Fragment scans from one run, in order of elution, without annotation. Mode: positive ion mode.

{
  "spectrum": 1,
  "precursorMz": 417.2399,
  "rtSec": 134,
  "peak_list": {"59.064": 4.2, "123.114": 1.5, "139.122": 1.4, "159.120": 1.5, "173.095": 1.2, "173.133": 1.8, "191.107": 1.6, "211.100": 1.3, "256.212": 1.5, "259.175": 2.2, "279.217": 5.5, "295.198": 10.6, "296.200": 16.4, "297.198": 29.7, "335.119": 10.1, "339.261": 2.8, "353.322": 3.0, "353.343": 1.7, "357.149": 3.9, "357.204": 3.7, "357.224": 6.1, "357.251": 1.3, "357.277": 1.7, "364.299": 1.3, "369.185": 3.3, "381.321": 9.4, "382.302": 4.7, "382.317": 10.7, "382.368": 1.4, "399.191": 1.4, "399.330": 21.5, "400.253": 1.4, "400.274": 1.8, "400.305": 5.1, "400.344": 1.8, "417.242": 100.0}
}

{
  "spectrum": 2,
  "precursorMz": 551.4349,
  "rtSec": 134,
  "peak_list": {"184.073": 2.1, "295.195": 94.2, "313.212": 1.9, "469.289": 2.0, "477.222": 1.1, "491.284": 1.4, "493.347": 1.0, "551.435": 100.0}
}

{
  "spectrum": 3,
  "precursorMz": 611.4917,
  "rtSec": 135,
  "peak_list": {"281.174": 1.3, "295.194": 100.0, "355.217": 6.8, "491.131": 1.1, "551.435": 90.3, "593.366": 2.9}
}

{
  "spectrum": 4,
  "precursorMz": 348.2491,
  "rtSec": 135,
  "peak_list": {"55.056": 0.6, "59.066": 1.7, "95.084": 0.6, "98.985": 2.2, "109.103": 0.8, "113.059": 3.7, "119.083": 2.4, "137.128": 1.8, "151.112": 1.0, "176.984": 1.9, "176.997": 0.5, "199.068": 0.9, "217.105": 0.6, "252.999": 1.1, "271.225": 1.7, "277.209": 1.5, "288.158": 1.5, "295.229": 2.4, "304.304": 1.1, "307.277": 0.7, "307.296": 1.6, "313.192": 1.1, "313.236": 3.7, "313.272": 10.4, "330.132": 0.7, "331.012": 3.3, "331.203": 1.5, "331.231": 1.6, "331.276": 4.0, "331.291": 2.5, "331.312": 1.8, "348.250": 100.0}
}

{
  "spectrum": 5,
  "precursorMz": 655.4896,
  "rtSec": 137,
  "peak_list": {"279.213": 19.7, "301.142": 16.8, "301.209": 100.0, "339.267": 3.1, "377.195": 3.7, "377.267": 62.6, "399.243": 8.6, "472.359": 6.4, "479.367": 3.9, "535.453": 53.9, "553.464": 8.3, "554.435": 7.0, "573.415": 7.6, "595.297": 2.7, "595.389": 4.4, "595.411": 6.5, "595.474": 9.5, "595.512": 44.7, "596.356": 10.9, "597.388": 5.1, "613.406": 3.4, "613.521": 3.4, "637.423": 5.7, "637.501": 3.2}
}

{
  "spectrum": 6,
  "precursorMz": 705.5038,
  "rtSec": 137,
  "peak_list": {"300.286": 1.8, "301.145": 1.1, "301.210": 29.5, "301.294": 2.4, "351.237": 1.3, "427.281": 92.6, "449.264": 3.6, "645.367": 1.2, "645.442": 1.1, "646.371": 1.4, "664.376": 13.6, "705.502": 100.0}
}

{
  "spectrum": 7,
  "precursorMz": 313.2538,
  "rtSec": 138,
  "peak_list": {"59.062": 3.8, "65.041": 2.3, "91.055": 72.2, "93.077": 1.0, "95.086": 1.4, "119.084": 1.4, "121.027": 2.4, "131.081": 1.8, "145.104": 1.8, "149.023": 100.0, "169.099": 1.2, "197.132": 1.6, "201.161": 1.1, "205.087": 28.7, "235.206": 1.4, "239.072": 2.9, "239.088": 1.2, "263.243": 1.5, "278.238": 1.0, "281.249": 1.6, "295.193": 56.3, "295.248": 2.4, "295.270": 1.5, "313.255": 22.4}
}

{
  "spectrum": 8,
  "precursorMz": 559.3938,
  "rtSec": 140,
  "peak_list": {"59.062": 18.3, "95.088": 1.1, "113.058": 0.8, "193.120": 2.2, "281.129": 0.7, "291.167": 2.7, "301.157": 1.4, "301.212": 2.0, "302.205": 0.7, "302.226": 1.4, "303.142": 1.4, "303.210": 1.3, "411.314": 1.6, "412.320": 9.1, "417.333": 6.4, "418.334": 30.8, "439.207": 3.3, "499.162": 2.6, "499.195": 8.9, "499.342": 2.6, "524.392": 3.6, "559.386": 100.0}
}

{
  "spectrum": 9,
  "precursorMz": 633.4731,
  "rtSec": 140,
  "peak_list": {"184.073": 1.5, "261.045": 4.8, "295.189": 1.3, "355.278": 1.2, "355.292": 2.5, "377.128": 6.6, "377.192": 1.5, "377.215": 1.2, "453.176": 1.6, "492.384": 3.0, "551.442": 3.3, "571.221": 1.0, "573.343": 21.3, "573.415": 100.0, "574.434": 1.8, "575.429": 1.8, "591.421": 2.2, "591.449": 1.6, "592.317": 3.1, "592.403": 1.4, "631.425": 1.1}
}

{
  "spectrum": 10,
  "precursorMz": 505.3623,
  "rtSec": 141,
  "peak_list": {"59.063": 6.7, "120.962": 0.5, "221.101": 2.0, "239.104": 7.6, "311.305": 2.0, "341.307": 1.7, "342.292": 0.7, "342.312": 2.1, "443.237": 1.4, "444.253": 7.5, "461.156": 1.0, "461.253": 2.0, "461.271": 3.4, "462.228": 0.5, "462.269": 25.5, "470.358": 3.7, "487.301": 2.4, "487.343": 0.8, "505.364": 100.0}
}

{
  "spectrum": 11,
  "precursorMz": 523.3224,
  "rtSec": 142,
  "peak_list": {"59.063": 9.4, "139.124": 4.1, "211.093": 4.9, "365.263": 4.4, "365.275": 8.9, "381.294": 13.6, "384.317": 13.6, "403.212": 100.0, "403.234": 8.0, "403.279": 11.6, "421.198": 16.7, "463.135": 7.5, "463.162": 28.7, "463.216": 22.5, "463.238": 42.3, "463.289": 12.5, "463.310": 55.8, "463.355": 10.0, "506.358": 28.7}
}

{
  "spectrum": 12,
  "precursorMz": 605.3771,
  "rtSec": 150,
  "peak_list": {"301.139": 40.3, "301.210": 0.9, "321.204": 2.0, "322.217": 2.9, "323.209": 1.5, "326.307": 1.5, "327.226": 66.5, "327.315": 1.9, "468.230": 0.9, "510.384": 0.7, "523.309": 1.1, "544.180": 2.1, "544.199": 4.1, "545.199": 0.7, "545.304": 1.5, "561.246": 0.9, "570.344": 2.4, "588.396": 1.2, "605.382": 100.0}
}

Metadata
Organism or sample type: Mus musculus
This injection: method: QTOF positive mode; treatment: adipocyte conditioned medium, BSA; genotype: wild type; material: macrophages
Title: Metabolomics Workbench ST000684 - GNPS - Effect of fatty acids on macrophage (wild type versus knockout) lipid levels
Accession: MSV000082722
